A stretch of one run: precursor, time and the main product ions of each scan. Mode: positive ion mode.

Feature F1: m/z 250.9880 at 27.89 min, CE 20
++++, 70-100% | 250.1771

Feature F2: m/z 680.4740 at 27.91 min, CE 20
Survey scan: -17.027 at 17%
++++, 70-100% | 663.4536
+++, 30-70% | 664.4579
++, 10-30% | 607.3911

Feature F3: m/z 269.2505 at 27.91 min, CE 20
++++, 70-100% | 250.9880

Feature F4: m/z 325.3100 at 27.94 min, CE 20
++++, 70-100% | 98.9839

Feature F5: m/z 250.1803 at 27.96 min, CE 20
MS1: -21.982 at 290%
++++, 70-100% | 250.1779

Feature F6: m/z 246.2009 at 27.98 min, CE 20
++++, 70-100% | 246.2054

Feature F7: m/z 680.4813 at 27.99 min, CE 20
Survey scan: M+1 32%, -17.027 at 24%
++++, 70-100% | 663.4547
+++, 30-70% | 664.4585

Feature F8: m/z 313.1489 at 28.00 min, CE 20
++++, 70-100% | 91.0545

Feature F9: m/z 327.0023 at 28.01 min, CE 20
++++, 70-100% | 98.9840
+++, 30-70% | 91.0544

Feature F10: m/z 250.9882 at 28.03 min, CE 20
++++, 70-100% | 149.0234

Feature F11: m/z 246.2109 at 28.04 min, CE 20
++++, 70-100% | 246.2056

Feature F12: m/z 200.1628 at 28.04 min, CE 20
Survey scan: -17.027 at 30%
++++, 70-100% | 81.0700

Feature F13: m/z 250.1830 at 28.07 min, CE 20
++++, 70-100% | 250.1779

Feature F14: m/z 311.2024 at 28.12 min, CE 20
++++, 70-100% | 91.0544	311.1991

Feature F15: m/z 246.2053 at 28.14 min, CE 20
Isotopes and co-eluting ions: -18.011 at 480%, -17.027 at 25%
++++, 70-100% | 246.2052

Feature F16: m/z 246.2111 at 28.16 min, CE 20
++++, 70-100% | 246.2069

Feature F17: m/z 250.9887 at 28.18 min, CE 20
++++, 70-100% | 250.1766

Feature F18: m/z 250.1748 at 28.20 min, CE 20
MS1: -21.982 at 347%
++++, 70-100% | 250.1758

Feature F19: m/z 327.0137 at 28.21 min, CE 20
++++, 70-100% | 98.9840
+++, 30-70% | 91.0538

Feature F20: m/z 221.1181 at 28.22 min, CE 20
++++, 70-100% | 149.0241

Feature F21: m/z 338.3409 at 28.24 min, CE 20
++++, 70-100% | 338.3444

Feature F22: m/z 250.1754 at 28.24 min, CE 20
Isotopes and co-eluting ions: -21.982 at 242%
++++, 70-100% | 250.1774

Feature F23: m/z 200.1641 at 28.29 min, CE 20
++++, 70-100% | 81.0699	95.0852

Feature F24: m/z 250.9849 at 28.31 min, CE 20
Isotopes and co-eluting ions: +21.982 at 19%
++++, 70-100% | 250.1779

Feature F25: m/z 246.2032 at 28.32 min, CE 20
++++, 70-100% | 246.2067

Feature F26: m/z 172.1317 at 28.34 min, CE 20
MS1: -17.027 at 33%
++++, 70-100% | 109.1019

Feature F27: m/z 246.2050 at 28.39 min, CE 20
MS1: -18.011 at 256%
++++, 70-100% | 246.2053

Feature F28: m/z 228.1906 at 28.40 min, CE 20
++++, 70-100% | 81.0697	95.0851	109.1016
+++, 30-70% | 67.0545	83.0860
++, 10-30% | 69.0702	175.1492

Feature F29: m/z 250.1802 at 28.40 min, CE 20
++++, 70-100% | 223.9770

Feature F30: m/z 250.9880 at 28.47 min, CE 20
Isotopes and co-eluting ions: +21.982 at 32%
++++, 70-100% | 241.9844	250.9874

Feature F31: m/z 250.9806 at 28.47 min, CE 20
++++, 70-100% | 223.9764
+++, 30-70% | 241.9869

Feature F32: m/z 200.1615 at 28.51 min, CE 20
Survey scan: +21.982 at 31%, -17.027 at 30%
++++, 70-100% | 95.0864

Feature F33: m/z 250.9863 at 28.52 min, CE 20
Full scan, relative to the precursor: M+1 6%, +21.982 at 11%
++++, 70-100% | 223.9765	241.9858	250.9868
+++, 30-70% | 196.9660

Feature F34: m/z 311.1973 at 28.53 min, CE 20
++++, 70-100% | 311.2000
+++, 30-70% | 91.0546

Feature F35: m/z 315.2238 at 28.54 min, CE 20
++++, 70-100% | 91.0542

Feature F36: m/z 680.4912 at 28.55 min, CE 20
++++, 70-100% | 663.4542
+++, 30-70% | 664.4514

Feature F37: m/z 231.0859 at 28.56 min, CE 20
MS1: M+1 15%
++++, 70-100% | 89.0381	185.0821
++, 10-30% | 145.0639	231.0857

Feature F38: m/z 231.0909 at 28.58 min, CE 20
++++, 70-100% | 89.0384
+++, 30-70% | 185.0820	231.0871

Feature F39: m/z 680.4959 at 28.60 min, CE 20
++++, 70-100% | 663.4526
+++, 30-70% | 664.4562

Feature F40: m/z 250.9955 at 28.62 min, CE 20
++++, 70-100% | 196.9649	223.9750	241.9863

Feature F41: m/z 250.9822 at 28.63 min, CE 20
++++, 70-100% | 223.9775	241.9872
+++, 30-70% | 196.9657

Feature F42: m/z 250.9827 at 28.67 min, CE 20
++++, 70-100% | 241.9872
+++, 30-70% | 196.9655	223.9764

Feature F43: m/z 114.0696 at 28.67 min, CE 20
++++, 70-100% | 114.0668

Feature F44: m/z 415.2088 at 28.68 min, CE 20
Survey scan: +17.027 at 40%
++++, 70-100% | 119.0860

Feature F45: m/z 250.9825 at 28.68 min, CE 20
++++, 70-100% | 223.9775
+++, 30-70% | 196.9660	241.9877

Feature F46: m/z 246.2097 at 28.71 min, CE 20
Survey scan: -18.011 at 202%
++++, 70-100% | 246.2065

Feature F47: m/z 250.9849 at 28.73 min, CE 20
++++, 70-100% | 223.9758
+++, 30-70% | 196.9650	241.9887	250.9864

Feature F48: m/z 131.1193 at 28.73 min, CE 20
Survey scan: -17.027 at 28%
++++, 70-100% | 73.0644

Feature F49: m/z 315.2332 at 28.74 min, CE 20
++++, 70-100% | 91.0546	315.2318

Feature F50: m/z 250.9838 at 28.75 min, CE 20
++++, 70-100% | 223.9761	241.9874
+++, 30-70% | 196.9646

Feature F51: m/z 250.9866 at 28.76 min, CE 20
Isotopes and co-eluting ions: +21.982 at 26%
++++, 70-100% | 196.9648	223.9770	241.9876
+++, 30-70% | 250.9887

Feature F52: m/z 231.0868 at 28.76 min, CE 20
++++, 70-100% | 89.0387	185.0812

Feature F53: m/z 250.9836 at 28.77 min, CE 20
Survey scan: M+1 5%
++++, 70-100% | 196.9654	223.9763	241.9863

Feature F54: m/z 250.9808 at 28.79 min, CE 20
++++, 70-100% | 223.9752	241.9877
+++, 30-70% | 196.9663

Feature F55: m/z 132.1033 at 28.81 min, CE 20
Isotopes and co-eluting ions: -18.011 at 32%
++++, 70-100% | 73.0646

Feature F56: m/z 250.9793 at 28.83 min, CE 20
++++, 70-100% | 223.9760	241.9878
+++, 30-70% | 196.9660

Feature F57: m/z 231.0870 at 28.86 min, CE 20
++++, 70-100% | 89.0391	185.0815

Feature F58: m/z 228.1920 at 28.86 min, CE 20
++++, 70-100% | 89.0384	95.0857
+++, 30-70% | 81.0693	109.1009	185.0820

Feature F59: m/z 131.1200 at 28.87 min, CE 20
++++, 70-100% | 73.0648

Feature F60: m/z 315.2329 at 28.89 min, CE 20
++++, 70-100% | 91.0543	315.2290

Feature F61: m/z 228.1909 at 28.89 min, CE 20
++++, 70-100% | 95.0857	185.0826
+++, 30-70% | 67.0541	81.0698	83.0847	89.0385	109.1008

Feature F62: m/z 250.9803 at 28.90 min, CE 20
++++, 70-100% | 223.9768
+++, 30-70% | 196.9643	241.9862

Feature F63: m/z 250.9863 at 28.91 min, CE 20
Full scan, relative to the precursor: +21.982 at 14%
++++, 70-100% | 223.9769	241.9884
+++, 30-70% | 196.9653

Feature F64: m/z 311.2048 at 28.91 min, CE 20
++++, 70-100% | 91.0553	149.0253

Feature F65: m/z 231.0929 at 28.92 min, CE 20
++++, 70-100% | 185.0827
+++, 30-70% | 89.0383

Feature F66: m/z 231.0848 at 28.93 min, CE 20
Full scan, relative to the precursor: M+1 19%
++++, 70-100% | 89.0384	185.0816

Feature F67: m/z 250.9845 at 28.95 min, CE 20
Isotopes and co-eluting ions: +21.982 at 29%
++++, 70-100% | 223.9758	241.9879
+++, 30-70% | 196.9647	250.9883

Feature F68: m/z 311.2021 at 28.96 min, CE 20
++++, 70-100% | 91.0542	295.1708	311.2000

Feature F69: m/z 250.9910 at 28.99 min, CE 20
++++, 70-100% | 223.9762
+++, 30-70% | 196.9655	241.9865	250.9892

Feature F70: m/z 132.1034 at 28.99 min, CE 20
++++, 70-100% | 73.0648

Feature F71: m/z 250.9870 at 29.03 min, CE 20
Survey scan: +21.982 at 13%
++++, 70-100% | 223.9773	241.9874
+++, 30-70% | 196.9661	250.9878

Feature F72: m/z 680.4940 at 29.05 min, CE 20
++++, 70-100% | 663.4533
+++, 30-70% | 664.4579
++, 10-30% | 607.3911

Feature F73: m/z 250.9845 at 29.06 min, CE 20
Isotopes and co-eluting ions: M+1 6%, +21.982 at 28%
++++, 70-100% | 223.9761	241.9863
+++, 30-70% | 196.9662	250.9875

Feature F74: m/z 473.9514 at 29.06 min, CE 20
++++, 70-100% | 464.9568

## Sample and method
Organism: Homo sapiens
Instrument: Bruker Impact II QqTOF
Preparation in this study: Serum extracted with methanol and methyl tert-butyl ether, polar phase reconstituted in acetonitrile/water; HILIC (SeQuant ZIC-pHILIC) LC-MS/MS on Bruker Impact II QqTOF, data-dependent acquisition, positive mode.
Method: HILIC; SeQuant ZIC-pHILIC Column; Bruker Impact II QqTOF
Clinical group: decompensated NAFLD-related cirrhosis
Material: serum
Sample: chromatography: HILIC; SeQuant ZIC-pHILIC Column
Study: Cirrhosis-related metabolomics study
Repository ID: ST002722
